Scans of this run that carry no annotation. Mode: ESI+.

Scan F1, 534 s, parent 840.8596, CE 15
70.065 [35%]
84.044 [37%]
84.081 [59%]
86.097 [35%]
110.071 [35%]
120.081 [84%]
129.102 [100%]
136.074 [35%]
169.134 [30%]
716.632 [32%]
717.424 [37%]
728.681 [29%]
739.583 [37%]
763.215 [30%]
768.031 [56%]
770.010 [53%]
784.059 [57%]
787.202 [40%]
789.555 [69%]
792.150 [32%]
793.465 [46%]
794.824 [33%]
802.978 [41%]
805.759 [29%]
809.097 [36%]
824.494 [30%]
825.700 [33%]
827.958 [33%]
828.648 [47%]
828.667 [49%]
831.016 [36%]
832.062 [78%]
837.413 [74%]
839.186 [36%]
839.207 [39%]
839.238 [32%]

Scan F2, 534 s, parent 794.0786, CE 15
70.066 [42%]
84.044 [38%]
84.081 [45%]
86.097 [87%]
120.082 [68%]
129.102 [100%]
136.074 [42%]
199.049 [27%]
217.134 [35%]
475.245 [29%]
596.495 [35%]
631.912 [27%]
640.724 [32%]
661.665 [59%]
667.170 [37%]
696.052 [27%]
704.354 [33%]
717.430 [32%]
728.091 [28%]
733.404 [32%]
737.680 [32%]
753.894 [41%]
754.748 [37%]
756.175 [35%]
756.659 [27%]
757.050 [33%]
760.673 [35%]
766.408 [32%]
771.190 [32%]
773.883 [69%]
774.663 [37%]
776.343 [42%]
779.767 [31%]
780.697 [52%]
784.160 [30%]
788.926 [33%]

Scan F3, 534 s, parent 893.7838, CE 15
84.081 [50%]
86.097 [54%]
120.081 [67%]
129.101 [81%]
631.400 [43%]
688.598 [39%]
716.374 [31%]
783.911 [34%]
803.592 [39%]
809.130 [63%]
814.475 [30%]
822.606 [34%]
824.484 [35%]
844.325 [34%]
846.466 [34%]
848.924 [45%]
851.446 [32%]
854.254 [31%]
857.666 [35%]
858.032 [33%]
860.451 [32%]
872.841 [46%]
876.474 [37%]
877.224 [41%]
879.064 [44%]
881.009 [55%]
883.411 [31%]
884.575 [61%]
888.258 [100%]
889.071 [31%]
890.526 [39%]
891.276 [34%]
891.399 [33%]
891.493 [53%]
891.860 [44%]
891.903 [62%]

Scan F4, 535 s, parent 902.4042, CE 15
84.081 [37%]
86.096 [36%]
120.080 [76%]
129.102 [54%]
648.700 [36%]
724.590 [65%]
725.779 [57%]
763.354 [34%]
766.707 [42%]
768.028 [38%]
793.294 [40%]
797.837 [43%]
805.242 [44%]
809.415 [34%]
816.459 [43%]
826.815 [39%]
829.692 [42%]
848.903 [36%]
855.959 [44%]
859.098 [34%]
862.379 [47%]
867.940 [44%]
873.917 [55%]
874.834 [40%]
879.669 [41%]
880.812 [71%]
882.451 [35%]
889.908 [51%]
890.871 [40%]
893.469 [39%]
893.980 [58%]
895.408 [45%]
898.395 [34%]
899.273 [46%]
900.189 [51%]
900.853 [100%]

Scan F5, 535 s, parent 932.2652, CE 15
70.066 [41%]
129.102 [36%]
136.075 [40%]
712.760 [36%]
744.941 [33%]
767.263 [44%]
792.675 [66%]
792.982 [35%]
793.260 [64%]
810.588 [35%]
817.418 [61%]
833.938 [48%]
838.672 [37%]
861.721 [36%]
867.084 [58%]
868.181 [34%]
873.196 [37%]
874.641 [88%]
883.859 [62%]
888.300 [73%]
889.746 [69%]
890.179 [41%]
893.665 [49%]
898.245 [35%]
900.407 [46%]
904.591 [43%]
904.945 [48%]
905.774 [52%]
916.312 [40%]
918.944 [100%]
920.603 [33%]
925.246 [34%]
927.799 [33%]
929.029 [46%]
929.566 [34%]
930.040 [34%]

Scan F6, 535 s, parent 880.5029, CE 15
50.952 [46%]
58.005 [79%]
73.006 [53%]
82.884 [77%]
92.991 [59%]
107.847 [83%]
136.125 [62%]
170.890 [48%]
177.220 [54%]
670.191 [48%]
670.673 [42%]
722.925 [80%]
774.006 [87%]
781.668 [43%]
788.863 [53%]
799.816 [86%]
800.434 [45%]
804.101 [77%]
805.309 [65%]
807.550 [100%]
831.063 [52%]
833.944 [90%]
839.599 [44%]
839.948 [75%]
847.365 [74%]
848.507 [87%]
851.127 [58%]
857.572 [43%]
860.002 [87%]
861.173 [44%]
861.416 [44%]
863.944 [99%]
867.456 [82%]
873.009 [51%]
873.738 [52%]
877.878 [50%]

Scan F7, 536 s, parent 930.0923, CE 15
70.064 [34%]
84.080 [32%]
86.096 [42%]
129.102 [42%]
136.076 [57%]
200.918 [100%]
460.269 [34%]
712.743 [33%]
726.857 [36%]
773.672 [58%]
791.579 [37%]
810.975 [37%]
826.642 [49%]
828.188 [80%]
830.227 [32%]
846.599 [57%]
848.448 [55%]
874.094 [55%]
874.992 [44%]
877.344 [36%]
878.448 [32%]
879.452 [44%]
880.651 [43%]
904.577 [36%]
906.077 [73%]
906.997 [48%]
909.870 [66%]
914.967 [36%]
919.184 [59%]
919.908 [33%]
923.541 [37%]
923.848 [34%]
925.940 [52%]
926.998 [44%]
927.151 [33%]
928.232 [36%]

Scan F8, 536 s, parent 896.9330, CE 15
70.065 [38%]
84.080 [72%]
86.095 [67%]
120.081 [49%]
129.102 [48%]
136.075 [48%]
216.154 [100%]
600.880 [36%]
718.185 [39%]
724.937 [39%]
737.205 [57%]
745.938 [37%]
747.051 [52%]
750.013 [43%]
757.297 [36%]
764.929 [43%]
769.640 [50%]
798.091 [36%]
818.355 [59%]
821.325 [56%]
837.466 [38%]
843.726 [53%]
846.920 [65%]
854.157 [67%]
860.587 [76%]
867.939 [39%]
872.356 [39%]
881.320 [41%]
882.987 [56%]
884.879 [52%]
889.840 [44%]
890.179 [43%]
892.059 [38%]
892.500 [39%]
892.887 [58%]
894.810 [98%]

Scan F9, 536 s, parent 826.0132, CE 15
84.081 [40%]
86.096 [68%]
120.081 [100%]
129.103 [84%]
136.076 [51%]
155.120 [37%]
159.090 [47%]
314.217 [34%]
579.231 [46%]
640.757 [36%]
641.639 [35%]
678.135 [42%]
687.562 [62%]
708.280 [38%]
712.142 [55%]
718.565 [48%]
721.222 [40%]
730.453 [46%]
735.280 [45%]
740.900 [43%]
764.399 [36%]
778.486 [45%]
784.527 [38%]
793.431 [40%]
794.859 [53%]
795.057 [76%]
797.425 [41%]
806.039 [40%]
809.743 [36%]
810.608 [40%]
811.336 [50%]
812.339 [54%]
816.980 [35%]
821.196 [51%]
821.302 [39%]
824.083 [41%]

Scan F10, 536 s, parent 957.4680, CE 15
694.341 [51%]
736.591 [41%]
775.917 [55%]
777.267 [48%]
787.665 [51%]
807.316 [53%]
822.500 [69%]
823.492 [46%]
829.836 [84%]
830.889 [70%]
837.556 [49%]
842.561 [40%]
844.229 [46%]
859.769 [61%]
870.091 [47%]
886.768 [47%]
892.607 [39%]
896.510 [42%]
902.228 [39%]
907.272 [53%]
907.552 [100%]
915.866 [44%]
918.738 [41%]
934.354 [40%]
936.450 [61%]
939.160 [46%]
939.777 [71%]
941.287 [61%]
941.501 [50%]
948.344 [54%]
949.900 [46%]
952.950 [53%]
953.962 [61%]
954.675 [55%]
955.336 [64%]
955.605 [47%]

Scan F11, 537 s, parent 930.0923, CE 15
120.080 [64%]
136.074 [54%]
243.761 [51%]
700.975 [53%]
737.509 [56%]
750.016 [83%]
791.322 [70%]
797.668 [97%]
800.989 [50%]
801.159 [51%]
826.726 [93%]
827.315 [51%]
837.795 [63%]
842.451 [49%]
842.927 [49%]
868.544 [50%]
874.165 [57%]
874.515 [47%]
875.772 [53%]
886.200 [74%]
889.299 [49%]
891.614 [49%]
892.992 [79%]
895.724 [59%]
896.502 [50%]
903.218 [86%]
903.864 [59%]
905.899 [70%]
906.113 [49%]
909.223 [73%]
916.931 [100%]
917.120 [52%]
918.227 [52%]
919.407 [77%]
921.099 [54%]
924.383 [57%]

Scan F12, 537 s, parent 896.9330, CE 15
70.066 [50%]
84.081 [31%]
86.096 [60%]
120.081 [32%]
664.155 [65%]
701.385 [31%]
738.395 [32%]
746.683 [38%]
753.659 [67%]
762.551 [55%]
786.751 [31%]
789.410 [38%]
791.896 [41%]
804.550 [50%]
824.149 [29%]
837.372 [29%]
838.464 [39%]
839.359 [35%]
840.765 [63%]
846.071 [34%]
849.133 [30%]
849.653 [31%]
852.441 [28%]
854.833 [30%]
858.726 [100%]
861.599 [38%]
867.196 [48%]
869.409 [63%]
872.842 [33%]
878.429 [54%]
879.445 [38%]
882.439 [34%]
884.812 [30%]
886.595 [31%]
890.184 [40%]
892.652 [34%]

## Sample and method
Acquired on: Waters SYNAPT G2-S
